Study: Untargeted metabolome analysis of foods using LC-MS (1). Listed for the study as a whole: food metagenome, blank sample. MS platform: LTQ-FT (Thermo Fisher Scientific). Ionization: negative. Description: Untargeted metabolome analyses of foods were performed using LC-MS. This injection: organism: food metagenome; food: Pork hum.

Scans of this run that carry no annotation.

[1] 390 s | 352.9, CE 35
190.9: 187
218.9: 101
262.9: 999
265.0: 130
280.8: 31
307.1: 119
308.8: 135
335.0: 59

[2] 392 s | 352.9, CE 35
191.0: 101
218.9: 47
262.9: 999
265.0: 108
285.0: 20
307.0: 76
308.9: 104
330.4: 32
335.0: 61
344.6: 22
346.9: 29

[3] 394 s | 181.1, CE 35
59.0: 153
70.9: 160
73.0: 155
84.9: 76
87.0: 31
88.9: 577
97.0: 43
100.9: 986
103.0: 35
106.7: 27
113.0: 255
115.0: 140
118.9: 686
124.9: 21
131.0: 244
136.9: 87
142.9: 219
144.9: 30
149.0: 172
161.0: 104
163.0: 999

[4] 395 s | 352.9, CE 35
146.9: 40
190.9: 94
218.8: 71
262.8: 999
264.9: 135
309.0: 112
311.2: 23
334.9: 65

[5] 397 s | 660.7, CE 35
219.0: 81
263.1: 131
325.2: 57
353.0: 999
570.9: 532
573.1: 274
576.6: 53
592.0: 87
594.9: 52
614.8: 743
618.5: 195
622.2: 47
629.2: 531
630.8: 118
632.1: 99
637.8: 112

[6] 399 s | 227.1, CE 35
181.1: 999
208.9: 93
211.0: 58

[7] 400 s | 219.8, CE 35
173.0: 271
174.1: 78
175.1: 145
175.9: 37
177.0: 48
181.1: 33
182.0: 52
183.0: 362
183.8: 31
201.1: 125
201.9: 999
204.8: 323
219.8: 40

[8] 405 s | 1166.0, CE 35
470.0: 158
499.5: 32
906.2: 46
1006.1: 999
1081.4: 208
1107.2: 90
1119.3: 211

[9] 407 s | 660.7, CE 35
263.0: 153
352.8: 999
354.7: 131
379.9: 54
527.2: 58
587.1: 61
614.0: 64
614.9: 51
615.8: 147
623.2: 34
628.4: 74
638.3: 41

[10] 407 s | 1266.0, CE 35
1105.9: 999
1177.9: 220
1207.4: 214
1229.8: 350

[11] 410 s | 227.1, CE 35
181.1: 999
183.0: 34
209.1: 174
210.8: 34
211.8: 24
217.8: 22

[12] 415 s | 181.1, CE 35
58.9: 116
70.9: 153
72.9: 98
84.9: 76
87.0: 28
88.9: 676
97.0: 68
100.9: 999
103.0: 46
106.6: 30
112.9: 265
114.9: 184
118.9: 586
125.0: 32
131.0: 266
136.8: 69
143.0: 159
145.0: 32
149.0: 121
161.0: 136
163.0: 866

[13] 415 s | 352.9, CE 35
147.0: 28
162.8: 25
190.9: 139
219.0: 50
262.8: 999
264.8: 209
307.0: 58
308.9: 116
310.1: 27
324.9: 25
335.1: 44

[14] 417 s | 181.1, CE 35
58.9: 137
70.9: 204
72.9: 127
83.0: 24
84.9: 99
86.9: 33
88.8: 620
97.0: 71
101.0: 939
102.9: 24
106.6: 28
112.9: 314
115.0: 117
118.9: 578
131.0: 266
136.8: 92
142.9: 138
148.9: 189
161.0: 101
163.1: 999

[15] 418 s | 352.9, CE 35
146.9: 45
191.0: 40
219.0: 95
234.9: 51
262.9: 999
264.7: 77
307.1: 132
309.0: 46
323.1: 23
325.0: 22
335.0: 79

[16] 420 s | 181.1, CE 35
58.9: 124
70.9: 121
72.9: 115
82.8: 22
85.0: 62
86.8: 34
88.9: 592
97.0: 66
100.9: 798
102.9: 32
113.0: 225
114.9: 182
118.8: 593
130.9: 311
136.9: 88
143.0: 190
145.0: 21
148.8: 186
161.0: 140
163.0: 999

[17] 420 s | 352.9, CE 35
191.0: 42
218.9: 78
234.9: 34
262.9: 999
264.9: 73
279.0: 35
307.1: 68
309.0: 72
334.9: 36

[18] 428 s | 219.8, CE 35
89.1: 30
129.0: 43
172.1: 24
173.0: 225
174.0: 43
174.8: 54
175.9: 27
177.8: 27
183.0: 66
183.8: 20
184.9: 60
191.1: 20
201.9: 999
204.0: 65
204.7: 39
219.9: 47

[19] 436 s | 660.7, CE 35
218.7: 183
263.0: 40
352.9: 999
480.7: 66
569.9: 151
570.8: 150
572.9: 72
575.2: 155
614.4: 142
615.1: 75
617.3: 153
637.9: 169
656.6: 143

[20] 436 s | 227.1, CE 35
159.0: 24
181.0: 999
182.8: 70
209.0: 186
211.1: 41

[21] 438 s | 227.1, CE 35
181.2: 999
183.1: 96
208.9: 165
210.9: 135

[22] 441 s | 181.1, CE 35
58.9: 147
71.0: 99
72.8: 166
85.0: 55
87.0: 56
88.9: 739
97.1: 62
101.0: 918
102.9: 46
112.9: 312
114.9: 186
118.9: 657
127.0: 29
130.9: 296
136.9: 44
143.0: 184
148.9: 184
161.0: 102
163.1: 999

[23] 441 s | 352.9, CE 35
146.8: 31
190.7: 30
218.9: 105
228.1: 21
235.0: 36
262.9: 999
264.9: 157
291.1: 23
307.2: 111
309.0: 92
353.0: 29

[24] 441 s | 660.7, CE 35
216.9: 244
262.9: 280
351.1: 999
353.0: 666
495.3: 406
569.9: 86
570.6: 286
595.8: 359
604.9: 239
614.8: 846
616.2: 406
638.3: 692
642.3: 817

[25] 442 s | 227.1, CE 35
165.0: 62
181.0: 999
182.7: 68
184.1: 53
190.6: 53
207.0: 78
208.9: 177
211.2: 38

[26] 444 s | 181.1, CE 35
58.9: 119
71.0: 213
73.0: 39
74.9: 64
88.9: 290
97.2: 140
101.1: 463
102.9: 50
113.0: 87
114.8: 535
119.0: 315
125.1: 43
131.0: 465
133.2: 50
136.9: 132
142.8: 77
149.0: 58
160.9: 69
163.0: 999

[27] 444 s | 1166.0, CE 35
724.2: 76
1005.9: 999
1075.6: 50
1137.3: 251

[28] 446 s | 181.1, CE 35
58.9: 127
70.9: 201
72.9: 144
82.8: 22
84.9: 62
86.9: 40
88.9: 599
97.0: 42
100.9: 849
102.9: 32
112.9: 273
114.9: 141
118.9: 600
120.9: 28
125.0: 34
127.0: 27
131.0: 272
136.9: 56
143.0: 176
148.9: 148
161.0: 100
163.0: 999

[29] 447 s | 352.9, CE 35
191.0: 146
218.7: 43
261.0: 57
262.8: 999
265.0: 90
306.9: 81
308.9: 145
335.0: 55
335.9: 21

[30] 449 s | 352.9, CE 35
190.8: 150
218.7: 26
254.2: 28
262.8: 999
264.8: 143
307.0: 117
308.9: 103

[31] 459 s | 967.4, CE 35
600.7: 647
818.6: 650
898.6: 999
919.9: 412
920.9: 411
930.6: 297

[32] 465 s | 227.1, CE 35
139.2: 73
181.0: 999
182.8: 28
209.0: 32
211.1: 48

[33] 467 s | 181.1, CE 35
59.0: 156
71.0: 160
72.9: 214
84.9: 95
87.0: 63
88.8: 696
91.0: 25
97.0: 64
101.0: 901
102.9: 35
106.9: 20
113.0: 431
114.9: 167
118.8: 695
124.8: 20
127.0: 57
130.8: 416
136.9: 43
143.0: 241
148.9: 154
160.9: 112
163.0: 999

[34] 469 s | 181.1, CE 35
58.9: 98
70.9: 110
73.0: 95
83.0: 20
85.0: 54
87.0: 47
88.9: 806
97.0: 27
99.0: 20
101.0: 941
103.0: 30
112.9: 358
115.0: 170
118.9: 619
121.1: 50
125.1: 40
126.9: 36
130.9: 277
136.9: 69
142.9: 185
145.0: 31
148.9: 204
161.0: 182
162.9: 999

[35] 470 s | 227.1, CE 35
181.1: 999
183.0: 69
190.9: 23
196.8: 30
207.1: 39
209.0: 148
211.1: 54

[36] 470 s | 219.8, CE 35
111.3: 27
163.9: 52
172.8: 316
174.0: 119
175.0: 76
176.0: 24
180.8: 85
182.0: 33
201.8: 999
202.9: 73
204.9: 273
206.0: 41
219.8: 26

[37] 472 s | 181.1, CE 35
58.9: 97
70.9: 106
72.8: 133
82.9: 26
84.9: 83
87.0: 62
89.0: 643
97.0: 69
100.9: 873
102.9: 34
113.0: 249
115.0: 125
118.9: 485
125.0: 22
130.8: 286
137.0: 65
143.0: 187
148.9: 172
161.1: 121
163.0: 999

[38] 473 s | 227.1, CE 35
181.0: 999
209.0: 49
211.1: 63

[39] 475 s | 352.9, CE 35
192.8: 35
218.8: 67
262.9: 999
264.9: 164
307.0: 41
308.7: 68
334.7: 39

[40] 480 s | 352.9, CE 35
190.9: 25
218.8: 37
262.8: 999
264.9: 43
280.7: 21
307.1: 190
308.9: 202
316.1: 55
335.1: 91
